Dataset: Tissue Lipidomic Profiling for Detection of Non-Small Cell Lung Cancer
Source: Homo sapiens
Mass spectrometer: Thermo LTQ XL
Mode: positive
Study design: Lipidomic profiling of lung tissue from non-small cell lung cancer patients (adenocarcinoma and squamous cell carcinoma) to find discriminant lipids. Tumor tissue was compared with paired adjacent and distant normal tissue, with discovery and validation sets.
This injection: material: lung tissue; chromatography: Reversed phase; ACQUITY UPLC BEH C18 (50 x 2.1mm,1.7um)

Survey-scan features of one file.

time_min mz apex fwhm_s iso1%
9.47 771.6376 8.0e6 21 -
9.47 604.5370 4.2e6 22 -
9.47 914.6106 1.8e6 18 -
9.47 186.6484 1.8e6 23 -
9.47 724.6011 1.3e6 27 -
9.47 637.5523 8.9e5 8 -
9.49 661.5588 7.0e6 42 -
9.51 158.1173 9.6e5 21 -
9.51 844.5957 8.3e5 16 -
9.53 636.5468 1.6e6 33 -
9.53 808.6197 1.2e6 27 -
9.53 915.6145 1.0e6 11 -
9.53 184.0775 9.4e5 11 -
9.55 749.5331 1.6e6 28 -
9.55 806.5703 1.4e6 16 -
9.57 838.5577 2.3e6 20 -
9.57 764.6391 1.8e6 38 -
9.57 738.6234 9.7e5 38 -
9.57 747.1577 9.3e5 15 -
9.57 186.8994 8.4e5 15 -
9.59 805.5791 2.4e6 29 -
9.59 743.5418 1.5e6 33 -
9.59 790.6347 1.5e6 25 -
9.61 890.6613 2.3e6 24 56
9.61 1173.0521 1.5e6 7 -
9.61 228.1956 1.1e6 21 -
9.61 146.0599 9.9e5 51 -
9.61 880.5891 9.8e5 28 -
9.63 783.5720 1.0e7 45 -
9.63 681.4833 1.7e6 37 -
9.63 762.5300 1.3e6 31 -
9.63 589.5664 1.2e6 14 -
9.63 884.6090 9.2e5 9 -
9.63 1173.3850 8.6e5 8 -
9.65 840.5768 5.9e6 24 -
9.65 842.5890 5.5e6 36 54
9.65 865.6497 4.7e6 38 38
9.65 522.5968 3.3e6 16 36
9.65 815.5617 2.5e6 27 -
9.65 764.5556 2.5e6 17 -
